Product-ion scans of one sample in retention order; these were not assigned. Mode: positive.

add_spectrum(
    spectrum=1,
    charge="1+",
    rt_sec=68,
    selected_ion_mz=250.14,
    mzs=np.array([203.9386, 204.1020, 208.9442, 226.9547, 227.0350, 229.0139, 232.0966, 232.1334, 232.1531, 250.1439]),
    intensities=np.array([3, 4, 4, 5, 24, 3, 6, 3, 2, 100])
)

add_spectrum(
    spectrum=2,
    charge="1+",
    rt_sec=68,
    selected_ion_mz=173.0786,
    mzs=np.array([90.9033, 99.0032, 111.0443, 122.0193, 131.9297, 132.0038, 149.9406, 149.9785, 150.0144, 173.0787]),
    intensities=np.array([1, 2, 1, 14, 2, 6, 3, 1, 21, 100])
)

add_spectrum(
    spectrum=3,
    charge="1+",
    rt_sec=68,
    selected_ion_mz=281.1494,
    mzs=np.array([125.0597, 147.0801, 234.9506, 235.1079, 245.0915, 245.1287, 263.1035, 263.1387, 264.0505, 281.1505]),
    intensities=np.array([1, 1, 1, 1, 1, 20, 4, 21, 1, 100])
)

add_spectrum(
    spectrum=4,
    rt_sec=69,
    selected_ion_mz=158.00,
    mzs=np.array([78.9972, 97.0077, 106.9920, 125.0026]),
    intensities=np.array([12, 35, 57, 100])
)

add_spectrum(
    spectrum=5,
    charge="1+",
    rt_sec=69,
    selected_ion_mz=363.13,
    mzs=np.array([88.0009, 149.0235, 159.0802, 203.0512, 217.0684, 231.0835, 331.1000, 345.1079, 345.1790, 363.1254]),
    intensities=np.array([2, 6, 2, 2, 3, 10, 2, 2, 1, 100])
)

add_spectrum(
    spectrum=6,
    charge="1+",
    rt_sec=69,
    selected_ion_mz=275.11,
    mzs=np.array([95.1286, 140.1488, 171.0638, 210.9507, 226.1998, 243.0844, 250.0684, 257.1292, 260.8138, 275.1086]),
    intensities=np.array([2, 2, 2, 2, 2, 4, 2, 2, 2, 100])
)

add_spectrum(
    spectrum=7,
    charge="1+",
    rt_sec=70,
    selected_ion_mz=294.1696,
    mzs=np.array([111.0446, 168.2128, 248.1286, 254.9854, 276.0897, 276.1232, 276.1606, 277.1166, 294.1700]),
    intensities=np.array([1, 1, 1, 1, 1, 1, 1, 2, 100])
)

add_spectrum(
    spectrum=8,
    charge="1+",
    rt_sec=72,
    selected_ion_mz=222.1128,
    mzs=np.array([91.0544, 119.0493, 135.0441, 158.0813, 163.0389, 178.1227, 204.0659, 204.1025, 204.1385, 222.1127]),
    intensities=np.array([6, 16, 5, 2, 5, 16, 2, 8, 4, 100])
)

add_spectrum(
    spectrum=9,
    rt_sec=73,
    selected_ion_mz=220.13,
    mzs=np.array([110.0598, 111.0439, 128.0703, 152.0706, 170.0818, 188.0912, 188.1073, 196.9410, 202.1220, 220.1332]),
    intensities=np.array([1, 1, 1, 1, 1, 1, 2, 1, 2, 100])
)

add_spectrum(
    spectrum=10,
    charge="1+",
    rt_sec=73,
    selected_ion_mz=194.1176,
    mzs=np.array([105.0335, 107.0491, 135.0441, 141.9703, 142.9783, 170.9732, 171.0267, 176.1071, 194.1177]),
    intensities=np.array([4, 3, 45, 2, 2, 5, 3, 6, 100])
)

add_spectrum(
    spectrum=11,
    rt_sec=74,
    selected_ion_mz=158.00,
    mzs=np.array([78.9973, 97.0077, 106.9920, 125.0026]),
    intensities=np.array([12, 35, 57, 100])
)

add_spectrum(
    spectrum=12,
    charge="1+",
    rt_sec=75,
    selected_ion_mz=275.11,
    mzs=np.array([75.9827, 95.0493, 101.9972, 171.0629, 202.7893, 210.9504, 243.0845, 275.1090]),
    intensities=np.array([1, 1, 2, 2, 2, 4, 2, 100])
)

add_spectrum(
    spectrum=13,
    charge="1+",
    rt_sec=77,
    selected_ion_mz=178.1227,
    mzs=np.array([88.0216, 91.0544, 119.0493, 178.1228]),
    intensities=np.array([2, 11, 33, 100])
)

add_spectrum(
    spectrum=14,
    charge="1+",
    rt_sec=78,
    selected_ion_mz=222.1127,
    mzs=np.array([91.0541, 119.0492, 135.0439, 163.0391, 163.0757, 176.1067, 178.1228, 204.1024, 204.1399, 222.1130]),
    intensities=np.array([7, 18, 8, 6, 2, 2, 22, 10, 2, 100])
)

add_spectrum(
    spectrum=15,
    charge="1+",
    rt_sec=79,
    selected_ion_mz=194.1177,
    mzs=np.array([105.0337, 107.0493, 135.0441, 141.9705, 170.9735, 176.1068, 194.1177]),
    intensities=np.array([4, 3, 41, 2, 5, 4, 100])
)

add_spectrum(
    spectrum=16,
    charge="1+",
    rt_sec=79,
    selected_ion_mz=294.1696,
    mzs=np.array([166.0862, 221.9311, 258.1116, 276.0918, 276.1223, 276.1617, 294.1701]),
    intensities=np.array([1, 1, 1, 1, 2, 2, 100])
)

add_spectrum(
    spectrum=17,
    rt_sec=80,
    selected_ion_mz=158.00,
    mzs=np.array([78.9973, 97.0078, 106.9921, 125.0026]),
    intensities=np.array([12, 32, 56, 100])
)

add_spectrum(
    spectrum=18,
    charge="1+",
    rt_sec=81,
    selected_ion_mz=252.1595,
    mzs=np.array([104.1073, 132.1018, 136.0623, 164.1443, 200.9198, 206.1182, 234.1126, 234.1490, 252.1605]),
    intensities=np.array([8, 1, 3, 1, 2, 1, 23, 1, 100])
)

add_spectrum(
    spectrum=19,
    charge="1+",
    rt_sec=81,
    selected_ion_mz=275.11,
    mzs=np.array([107.0706, 111.0441, 125.0597, 128.1070, 210.9513, 243.0835, 275.1090]),
    intensities=np.array([1, 1, 2, 2, 2, 1, 100])
)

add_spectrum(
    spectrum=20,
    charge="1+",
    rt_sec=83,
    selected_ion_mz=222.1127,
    mzs=np.array([91.0542, 119.0494, 122.0964, 135.0441, 163.0394, 163.0755, 178.1226, 190.1073, 204.1021, 222.1128]),
    intensities=np.array([7, 21, 2, 5, 9, 2, 22, 1, 5, 100])
)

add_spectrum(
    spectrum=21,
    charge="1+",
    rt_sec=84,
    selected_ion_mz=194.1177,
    mzs=np.array([105.0336, 107.0493, 135.0441, 141.9701, 170.9732, 176.1068, 194.1176]),
    intensities=np.array([4, 3, 44, 2, 3, 5, 100])
)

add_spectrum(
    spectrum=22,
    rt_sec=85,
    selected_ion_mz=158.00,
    mzs=np.array([78.9972, 97.0077, 106.9920, 125.0026]),
    intensities=np.array([11, 35, 55, 100])
)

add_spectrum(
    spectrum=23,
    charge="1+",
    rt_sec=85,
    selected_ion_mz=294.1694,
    mzs=np.array([190.1646, 234.1108, 276.1248, 276.1597, 294.1699]),
    intensities=np.array([1, 1, 2, 2, 100])
)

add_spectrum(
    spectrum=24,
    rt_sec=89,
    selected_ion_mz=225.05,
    mzs=np.array([84.9598, 102.9702, 112.0759, 184.0281, 202.0386, 220.0496]),
    intensities=np.array([67, 7, 5, 48, 100, 8])
)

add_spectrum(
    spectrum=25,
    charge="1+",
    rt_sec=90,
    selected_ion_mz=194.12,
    mzs=np.array([105.0336, 107.0492, 135.0441, 170.9734, 176.1068, 194.1176]),
    intensities=np.array([3, 6, 45, 3, 4, 100])
)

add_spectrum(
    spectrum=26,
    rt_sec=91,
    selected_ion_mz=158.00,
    mzs=np.array([78.9973, 97.0077, 106.9921, 125.0026]),
    intensities=np.array([14, 33, 58, 100])
)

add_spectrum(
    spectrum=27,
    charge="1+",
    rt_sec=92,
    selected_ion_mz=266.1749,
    mzs=np.array([84.9600, 138.1275, 180.1026, 184.0281, 202.0388, 202.0853, 248.0917, 248.1284, 248.1640, 266.1748]),
    intensities=np.array([3, 1, 1, 6, 12, 1, 3, 3, 1, 100])
)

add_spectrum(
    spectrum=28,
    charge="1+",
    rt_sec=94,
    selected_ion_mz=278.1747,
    mzs=np.array([183.9123, 213.9225, 231.9329, 232.1338, 235.7486, 236.9400, 254.9102, 260.1290, 260.1661, 278.1750]),
    intensities=np.array([1, 9, 2, 1, 1, 1, 2, 2, 1, 100])
)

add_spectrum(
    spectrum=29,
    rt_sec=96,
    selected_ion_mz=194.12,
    mzs=np.array([105.0336, 107.0493, 135.0441, 170.9729, 176.1072, 194.1176]),
    intensities=np.array([3, 4, 44, 2, 3, 100])
)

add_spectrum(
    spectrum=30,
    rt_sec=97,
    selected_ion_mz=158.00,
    mzs=np.array([78.9973, 97.0077, 106.9920, 125.0026]),
    intensities=np.array([14, 33, 57, 100])
)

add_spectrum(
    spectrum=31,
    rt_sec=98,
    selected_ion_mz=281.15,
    mzs=np.array([123.0795, 137.0600, 161.0955, 175.1117, 219.1124, 245.0071, 245.1292, 263.1031, 263.1384, 281.1497]),
    intensities=np.array([2, 1, 1, 2, 1, 4, 18, 5, 23, 100])
)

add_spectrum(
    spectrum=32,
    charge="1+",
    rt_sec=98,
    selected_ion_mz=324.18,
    mzs=np.array([100.0756, 133.1003, 184.0278, 202.0384, 288.0886, 306.0984, 306.1399, 306.1717, 307.1270, 324.1806]),
    intensities=np.array([2, 1, 2, 3, 2, 7, 2, 2, 3, 100])
)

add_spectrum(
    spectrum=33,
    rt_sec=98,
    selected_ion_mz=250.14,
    mzs=np.array([141.0774, 190.1220, 203.9379, 204.1388, 208.9436, 226.9548, 232.0968, 232.1335, 232.1521, 250.1438]),
    intensities=np.array([1, 1, 3, 1, 3, 3, 1, 5, 3, 100])
)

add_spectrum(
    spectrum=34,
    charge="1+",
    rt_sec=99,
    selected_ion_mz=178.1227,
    mzs=np.array([91.0544, 119.0493, 137.0599, 178.1228]),
    intensities=np.array([12, 40, 2, 100])
)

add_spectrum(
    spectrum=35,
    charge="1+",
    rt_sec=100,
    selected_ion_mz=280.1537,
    mzs=np.array([138.1276, 146.0958, 192.1030, 194.1183, 200.9186, 222.1138, 234.1496, 256.9093, 263.1048, 280.1548]),
    intensities=np.array([1, 1, 1, 1, 1, 1, 1, 1, 1, 100])
)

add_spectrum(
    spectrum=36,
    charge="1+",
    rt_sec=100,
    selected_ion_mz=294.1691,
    mzs=np.array([234.1492, 237.9466, 248.1435, 276.1234, 276.1598, 277.1172, 294.1700]),
    intensities=np.array([1, 1, 1, 2, 2, 1, 100])
)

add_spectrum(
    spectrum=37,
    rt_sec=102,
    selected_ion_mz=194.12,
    mzs=np.array([105.0335, 107.0490, 135.0441, 170.9733, 176.1075, 194.1177]),
    intensities=np.array([2, 4, 45, 3, 3, 100])
)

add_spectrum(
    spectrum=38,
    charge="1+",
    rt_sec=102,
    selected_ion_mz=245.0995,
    mzs=np.array([83.0492, 93.0103, 93.0701, 95.0857, 99.0442, 100.0755, 109.0645, 111.0441, 227.1066, 245.0988]),
    intensities=np.array([2, 1, 2, 1, 3, 2, 2, 2, 2, 100])
)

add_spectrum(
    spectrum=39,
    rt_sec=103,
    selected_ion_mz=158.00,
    mzs=np.array([78.9974, 97.0077, 106.9920, 125.0026]),
    intensities=np.array([12, 37, 56, 100])
)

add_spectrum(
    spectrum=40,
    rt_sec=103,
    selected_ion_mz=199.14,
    mzs=np.array([100.0757, 106.9921, 125.0026, 158.0029, 176.0132]),
    intensities=np.array([100, 14, 18, 18, 6])
)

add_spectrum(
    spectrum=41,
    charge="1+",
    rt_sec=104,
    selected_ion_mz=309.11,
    mzs=np.array([173.0966, 245.0922, 259.0707, 273.0869, 274.0712, 291.0969, 291.1331, 291.1670, 292.0812, 309.1063]),
    intensities=np.array([7, 10, 7, 7, 8, 100, 58, 9, 25, 73])
)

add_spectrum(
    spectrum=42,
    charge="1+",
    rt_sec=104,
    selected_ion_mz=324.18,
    mzs=np.array([83.0492, 150.0054, 252.1209, 257.9814, 279.1326, 306.1003, 306.1710, 307.0939, 324.1805]),
    intensities=np.array([1, 1, 1, 1, 1, 2, 2, 1, 100])
)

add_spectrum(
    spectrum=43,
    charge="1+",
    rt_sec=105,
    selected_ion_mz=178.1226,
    mzs=np.array([91.0543, 119.0492, 178.1227]),
    intensities=np.array([11, 41, 100])
)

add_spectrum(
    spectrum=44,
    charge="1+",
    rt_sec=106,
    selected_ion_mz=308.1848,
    mzs=np.array([81.8956, 84.0813, 127.0990, 185.1023, 204.1380, 263.1019, 290.1036, 290.1775, 291.1313, 308.1848]),
    intensities=np.array([1, 1, 1, 1, 1, 1, 2, 1, 4, 100])
)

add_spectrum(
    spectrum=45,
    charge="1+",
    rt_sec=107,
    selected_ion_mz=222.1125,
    mzs=np.array([91.0539, 119.0492, 135.0437, 163.0391, 176.0904, 176.1062, 178.1231, 204.1016, 204.1383, 222.1128]),
    intensities=np.array([6, 23, 6, 14, 2, 5, 19, 10, 6, 100])
)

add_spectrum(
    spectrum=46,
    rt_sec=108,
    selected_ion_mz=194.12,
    mzs=np.array([105.0337, 107.0492, 135.0441, 176.1073, 194.1177]),
    intensities=np.array([2, 5, 50, 3, 100])
)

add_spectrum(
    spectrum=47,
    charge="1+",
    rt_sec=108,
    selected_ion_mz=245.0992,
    mzs=np.array([83.0495, 93.0696, 95.0858, 99.0439, 111.0439, 114.0910, 157.0475, 157.1015, 213.0743, 245.1000]),
    intensities=np.array([1, 1, 1, 2, 2, 1, 1, 1, 2, 100])
)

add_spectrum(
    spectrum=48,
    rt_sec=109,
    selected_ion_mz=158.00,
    mzs=np.array([78.9973, 97.0077, 106.9920, 125.0026]),
    intensities=np.array([12, 35, 62, 100])
)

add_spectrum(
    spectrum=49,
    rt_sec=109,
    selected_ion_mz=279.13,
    mzs=np.array([147.0802, 149.0237, 163.0280, 189.0431, 207.0539, 215.1061, 233.0695, 243.1136, 251.0804, 261.1231]),
    intensities=np.array([9, 65, 46, 13, 32, 9, 100, 10, 60, 48])
)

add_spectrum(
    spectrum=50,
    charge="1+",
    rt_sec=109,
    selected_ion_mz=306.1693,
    mzs=np.array([161.0798, 217.0463, 226.1035, 233.9859, 246.1464, 250.8839, 288.1618, 289.1187, 306.1698]),
    intensities=np.array([1, 1, 1, 1, 1, 1, 3, 1, 100])
)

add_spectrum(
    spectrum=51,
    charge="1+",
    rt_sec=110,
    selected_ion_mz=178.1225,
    mzs=np.array([91.0543, 119.0493, 178.1227]),
    intensities=np.array([12, 38, 100])
)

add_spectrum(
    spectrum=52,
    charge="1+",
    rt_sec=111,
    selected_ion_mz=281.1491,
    mzs=np.array([107.0494, 123.0792, 147.0913, 219.1491, 235.1079, 245.1288, 263.1041, 263.1389, 263.1695, 281.1498]),
    intensities=np.array([1, 3, 1, 1, 1, 19, 3, 18, 1, 100])
)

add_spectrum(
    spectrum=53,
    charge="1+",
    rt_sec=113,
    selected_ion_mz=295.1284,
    mzs=np.array([120.0805, 123.0791, 203.0689, 249.1229, 251.1386, 277.0840, 277.1177, 277.1476, 278.1024, 295.1280]),
    intensities=np.array([3, 9, 3, 4, 3, 5, 33, 4, 3, 100])
)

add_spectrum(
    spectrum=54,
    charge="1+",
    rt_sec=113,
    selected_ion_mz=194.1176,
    mzs=np.array([105.0336, 107.0493, 135.0441, 176.1070, 194.1176]),
    intensities=np.array([2, 3, 46, 3, 100])
)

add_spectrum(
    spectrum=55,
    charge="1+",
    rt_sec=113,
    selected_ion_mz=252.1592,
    mzs=np.array([104.1070, 206.1173, 216.1020, 234.0750, 234.1123, 252.1593]),
    intensities=np.array([6, 2, 3, 2, 47, 100])
)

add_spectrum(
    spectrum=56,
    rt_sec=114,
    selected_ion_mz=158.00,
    mzs=np.array([78.9973, 97.0077, 106.9920, 125.0026]),
    intensities=np.array([13, 34, 56, 100])
)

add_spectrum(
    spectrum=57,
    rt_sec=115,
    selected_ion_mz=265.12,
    mzs=np.array([174.0789, 175.0871, 176.1073, 205.1212, 219.1158, 221.1283, 229.0976, 247.1079, 247.1441, 265.1192]),
    intensities=np.array([1, 2, 1, 1, 1, 2, 6, 22, 9, 100])
)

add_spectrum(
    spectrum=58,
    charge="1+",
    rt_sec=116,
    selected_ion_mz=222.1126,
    mzs=np.array([91.0544, 119.0492, 135.0443, 163.0391, 176.1068, 178.1228, 204.0659, 204.1020, 204.1390, 222.1129]),
    intensities=np.array([5, 15, 5, 14, 5, 21, 1, 11, 4, 100])
)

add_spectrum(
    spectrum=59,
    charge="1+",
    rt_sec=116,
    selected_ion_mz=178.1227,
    mzs=np.array([91.0543, 119.0492, 178.1227]),
    intensities=np.array([12, 42, 100])
)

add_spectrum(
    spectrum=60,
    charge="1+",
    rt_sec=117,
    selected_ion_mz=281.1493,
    mzs=np.array([123.0792, 245.1286, 263.1031, 263.1386, 281.1496]),
    intensities=np.array([4, 21, 2, 18, 100])
)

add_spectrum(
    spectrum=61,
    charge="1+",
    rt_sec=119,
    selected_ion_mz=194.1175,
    mzs=np.array([107.0492, 135.0441, 147.1167, 166.0859, 176.1069, 194.1176]),
    intensities=np.array([4, 44, 2, 2, 5, 100])
)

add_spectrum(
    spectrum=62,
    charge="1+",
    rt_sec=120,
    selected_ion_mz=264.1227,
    mzs=np.array([160.1119, 172.0761, 176.1066, 218.1181, 220.1337, 222.1123, 228.1020, 246.1119, 246.1498, 264.1229]),
    intensities=np.array([3, 1, 1, 3, 2, 2, 1, 12, 2, 100])
)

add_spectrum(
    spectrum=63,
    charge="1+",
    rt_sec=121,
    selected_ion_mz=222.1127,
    mzs=np.array([91.0543, 119.0492, 135.0441, 163.0393, 176.1070, 178.1224, 191.0817, 204.1012, 204.1384, 222.1129]),
    intensities=np.array([5, 12, 4, 16, 6, 15, 2, 11, 6, 100])
)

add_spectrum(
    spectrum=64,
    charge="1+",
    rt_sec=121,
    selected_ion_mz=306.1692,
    mzs=np.array([197.0795, 207.0675, 216.1016, 243.1339, 246.1156, 247.0715, 288.1236, 288.1617, 289.1197, 306.1696]),
    intensities=np.array([1, 1, 1, 1, 1, 1, 3, 1, 1, 100])
)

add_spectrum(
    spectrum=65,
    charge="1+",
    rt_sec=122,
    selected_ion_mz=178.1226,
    mzs=np.array([91.0543, 119.0493, 178.1227]),
    intensities=np.array([12, 41, 100])
)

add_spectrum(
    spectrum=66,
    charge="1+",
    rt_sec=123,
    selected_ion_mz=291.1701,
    mzs=np.array([202.1225, 273.1257, 273.1596, 291.1711]),
    intensities=np.array([4, 5, 100, 90])
)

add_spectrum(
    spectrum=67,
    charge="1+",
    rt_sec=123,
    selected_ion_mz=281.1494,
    mzs=np.array([122.0712, 123.0793, 147.0915, 207.1136, 245.1286, 263.1029, 263.1386, 281.1495]),
    intensities=np.array([2, 4, 2, 1, 21, 2, 22, 100])
)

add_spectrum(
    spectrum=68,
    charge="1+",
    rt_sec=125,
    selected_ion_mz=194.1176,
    mzs=np.array([105.0334, 107.0491, 135.0441, 147.1171, 148.1114, 166.0861, 176.0710, 176.1070, 194.1176]),
    intensities=np.array([2, 3, 41, 3, 2, 3, 2, 8, 100])
)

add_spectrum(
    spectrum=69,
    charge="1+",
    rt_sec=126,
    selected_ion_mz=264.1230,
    mzs=np.array([150.1276, 160.1122, 190.0869, 218.1178, 220.1332, 222.1119, 228.1025, 246.1121, 246.1487, 264.1228]),
    intensities=np.array([2, 4, 1, 5, 1, 1, 2, 14, 3, 100])
)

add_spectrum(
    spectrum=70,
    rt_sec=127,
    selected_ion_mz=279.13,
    mzs=np.array([149.0233, 152.0707, 162.0914, 216.1020, 217.1341, 233.1293, 234.1124, 243.1139, 261.0885, 261.1231]),
    intensities=np.array([27, 7, 7, 12, 14, 19, 7, 7, 13, 100])
)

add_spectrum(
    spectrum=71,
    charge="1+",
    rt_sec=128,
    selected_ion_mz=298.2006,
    mzs=np.array([95.0856, 126.0549, 137.0959, 164.1073, 168.1020, 186.1126, 280.0805, 280.1140, 280.1902, 298.2007]),
    intensities=np.array([6, 24, 6, 10, 20, 48, 7, 10, 34, 100])
)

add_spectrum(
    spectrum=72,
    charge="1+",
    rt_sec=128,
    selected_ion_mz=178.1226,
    mzs=np.array([91.0543, 119.0493, 178.1226]),
    intensities=np.array([13, 40, 100])
)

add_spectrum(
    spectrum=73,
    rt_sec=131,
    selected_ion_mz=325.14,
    mzs=np.array([81.0338, 220.0974, 261.1228, 279.0965, 279.1330, 289.1160, 307.0903, 307.1286, 308.1104, 325.1390]),
    intensities=np.array([6, 5, 7, 6, 9, 9, 10, 41, 10, 100])
)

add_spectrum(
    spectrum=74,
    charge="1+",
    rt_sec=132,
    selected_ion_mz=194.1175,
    mzs=np.array([107.0492, 135.0441, 148.1121, 176.1071, 194.1176]),
    intensities=np.array([3, 41, 4, 9, 100])
)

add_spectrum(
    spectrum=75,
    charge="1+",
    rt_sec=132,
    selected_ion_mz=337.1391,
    mzs=np.array([247.1070, 273.1198, 277.1177, 291.1327, 301.1133, 319.0883, 319.1285, 319.1651, 320.1137, 337.1390]),
    intensities=np.array([3, 3, 6, 9, 6, 5, 36, 9, 6, 100])
)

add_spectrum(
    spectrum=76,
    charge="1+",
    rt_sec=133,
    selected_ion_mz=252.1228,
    mzs=np.array([104.1070, 206.0813, 206.1185, 234.0752, 234.1126, 252.1228]),
    intensities=np.array([6, 5, 5, 5, 100, 37])
)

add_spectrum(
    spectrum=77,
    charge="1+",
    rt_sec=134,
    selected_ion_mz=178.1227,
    mzs=np.array([91.0543, 119.0492, 178.1227]),
    intensities=np.array([11, 40, 100])
)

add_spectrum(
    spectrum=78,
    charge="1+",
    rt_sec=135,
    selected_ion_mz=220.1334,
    mzs=np.array([146.0602, 148.0753, 164.0708, 173.0833, 174.0911, 174.1277, 188.1071, 202.0858, 202.1221, 220.1334]),
    intensities=np.array([1, 1, 1, 2, 1, 1, 13, 1, 3, 100])
)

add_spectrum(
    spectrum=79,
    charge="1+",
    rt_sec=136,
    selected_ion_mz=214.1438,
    mzs=np.array([91.0543, 93.0698, 119.0855, 133.1012, 136.1121, 142.0864, 154.1228, 178.1227, 196.1329, 214.1436]),
    intensities=np.array([3, 3, 16, 8, 24, 5, 11, 6, 22, 100])
)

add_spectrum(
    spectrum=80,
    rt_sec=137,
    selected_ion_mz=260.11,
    mzs=np.array([86.0968, 95.0485, 99.0437, 113.0591, 182.0799, 196.0976, 217.1043, 228.0486, 243.0858, 260.1080]),
    intensities=np.array([1, 1, 1, 1, 1, 1, 1, 1, 1, 100])
)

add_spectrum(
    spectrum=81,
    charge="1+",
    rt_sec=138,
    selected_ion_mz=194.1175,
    mzs=np.array([105.0337, 107.0492, 135.0440, 148.1117, 176.1070, 194.1176]),
    intensities=np.array([2, 3, 39, 3, 13, 100])
)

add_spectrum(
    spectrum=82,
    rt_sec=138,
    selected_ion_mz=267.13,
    mzs=np.array([175.0745, 189.1025, 203.1181, 205.1339, 221.1302, 231.1135, 249.1236, 250.1074, 267.1339]),
    intensities=np.array([2, 4, 4, 2, 6, 8, 44, 5, 100])
)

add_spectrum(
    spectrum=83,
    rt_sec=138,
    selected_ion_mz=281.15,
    mzs=np.array([105.0699, 147.0914, 193.1326, 207.1135, 235.1445, 245.1288, 263.0183, 263.1034, 263.1386, 281.1497]),
    intensities=np.array([2, 5, 2, 2, 2, 7, 2, 6, 24, 100])
)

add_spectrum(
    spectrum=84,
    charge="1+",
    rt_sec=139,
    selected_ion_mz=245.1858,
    mzs=np.array([96.0808, 114.0914, 115.0755, 132.1019, 227.1756, 228.1595, 245.1860]),
    intensities=np.array([7, 82, 4, 26, 16, 82, 100])
)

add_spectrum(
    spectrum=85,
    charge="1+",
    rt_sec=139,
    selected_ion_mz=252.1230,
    mzs=np.array([104.1069, 216.1019, 234.1126, 252.1230]),
    intensities=np.array([5, 5, 100, 33])
)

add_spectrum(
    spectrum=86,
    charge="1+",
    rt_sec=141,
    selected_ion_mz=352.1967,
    mzs=np.array([83.0493, 85.0285, 88.0758, 97.0649, 112.0756, 125.0601, 143.0704, 174.1125, 192.1226, 334.1879]),
    intensities=np.array([10, 35, 8, 24, 8, 9, 26, 100, 6, 14])
)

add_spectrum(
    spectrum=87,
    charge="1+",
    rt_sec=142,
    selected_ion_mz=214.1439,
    mzs=np.array([88.0393, 93.0699, 119.0856, 133.1013, 136.1122, 142.0865, 154.1227, 178.1226, 196.1330, 214.1437]),
    intensities=np.array([3, 3, 13, 9, 24, 6, 13, 7, 29, 100])
)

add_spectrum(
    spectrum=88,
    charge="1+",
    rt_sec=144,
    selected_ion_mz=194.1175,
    mzs=np.array([107.0492, 135.0441, 148.1119, 176.0708, 176.1071, 176.1431, 194.1178]),
    intensities=np.array([2, 37, 3, 2, 12, 4, 100])
)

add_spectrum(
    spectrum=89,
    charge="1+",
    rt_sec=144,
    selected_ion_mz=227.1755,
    mzs=np.array([79.0544, 96.0808, 113.1074, 114.0914, 115.0754, 209.1650, 227.1757]),
    intensities=np.array([2, 20, 4, 14, 1, 23, 100])
)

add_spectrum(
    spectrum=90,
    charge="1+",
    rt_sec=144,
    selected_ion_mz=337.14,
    mzs=np.array([246.1002, 273.1209, 283.1072, 291.1324, 301.1175, 319.0880, 319.1283, 319.1646, 320.1119, 337.1394]),
    intensities=np.array([3, 4, 2, 4, 11, 3, 27, 3, 3, 100])
)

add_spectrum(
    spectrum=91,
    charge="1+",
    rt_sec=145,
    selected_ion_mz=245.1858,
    mzs=np.array([79.0545, 96.0810, 97.0648, 114.0914, 132.1020, 217.0747, 227.1756, 228.1596, 245.1861]),
    intensities=np.array([4, 7, 3, 78, 23, 3, 13, 85, 100])
)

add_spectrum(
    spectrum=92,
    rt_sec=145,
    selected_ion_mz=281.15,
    mzs=np.array([124.0757, 147.0912, 176.1072, 193.1347, 235.1452, 245.1288, 263.1039, 263.1389, 264.1224, 281.1496]),
    intensities=np.array([4, 4, 2, 3, 2, 13, 2, 21, 2, 100])
)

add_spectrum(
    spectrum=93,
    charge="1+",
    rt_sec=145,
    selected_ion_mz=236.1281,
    mzs=np.array([150.0548, 172.1117, 174.1278, 177.0542, 190.1221, 200.1069, 208.0964, 218.0842, 218.1178, 236.1281]),
    intensities=np.array([3, 8, 3, 8, 5, 25, 2, 5, 35, 100])
)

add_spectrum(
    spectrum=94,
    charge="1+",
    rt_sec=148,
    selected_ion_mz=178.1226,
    mzs=np.array([91.0543, 119.0492, 160.0760, 178.1226]),
    intensities=np.array([11, 39, 3, 100])
)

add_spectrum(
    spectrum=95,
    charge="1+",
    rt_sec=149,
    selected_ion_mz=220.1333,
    mzs=np.array([148.0750, 164.0708, 173.0830, 174.0909, 174.1277, 176.1066, 188.1069, 202.0849, 202.1225, 220.1334]),
    intensities=np.array([1, 1, 2, 1, 1, 1, 13, 3, 3, 100])
)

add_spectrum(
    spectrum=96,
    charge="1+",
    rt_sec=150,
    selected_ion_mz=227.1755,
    mzs=np.array([79.0544, 96.0808, 113.1073, 114.0913, 209.1648, 227.1755]),
    intensities=np.array([2, 21, 4, 15, 24, 100])
)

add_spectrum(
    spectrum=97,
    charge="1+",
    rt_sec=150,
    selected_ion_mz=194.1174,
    mzs=np.array([105.0331, 107.0492, 135.0441, 148.1117, 176.1070, 194.1178]),
    intensities=np.array([2, 4, 41, 2, 11, 100])
)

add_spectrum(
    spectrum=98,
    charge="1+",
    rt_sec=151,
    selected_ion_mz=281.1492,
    mzs=np.array([124.0757, 136.0617, 147.0920, 162.0410, 195.1128, 245.1286, 263.1033, 263.1387, 264.1225, 281.1496]),
    intensities=np.array([3, 4, 2, 3, 2, 17, 5, 24, 2, 100])
)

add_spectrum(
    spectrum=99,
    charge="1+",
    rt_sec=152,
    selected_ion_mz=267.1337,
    mzs=np.array([103.0389, 161.0959, 203.1187, 221.1302, 231.1149, 249.0882, 249.1237, 249.1595, 250.1069, 267.1337]),
    intensities=np.array([4, 4, 6, 9, 11, 6, 47, 5, 6, 100])
)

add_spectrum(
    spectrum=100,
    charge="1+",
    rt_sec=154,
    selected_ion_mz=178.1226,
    mzs=np.array([91.0543, 119.0492, 150.0917, 160.1119, 178.1227]),
    intensities=np.array([10, 37, 2, 2, 100])
)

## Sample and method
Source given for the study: environmental samples
Mass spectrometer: Q Exactive
Extract: PPL solid phase extraction
Setting: coral reef
Material: coral reef seawater dissolved organic matter
Study: Coral Reef DOM - HRAMP
Accession: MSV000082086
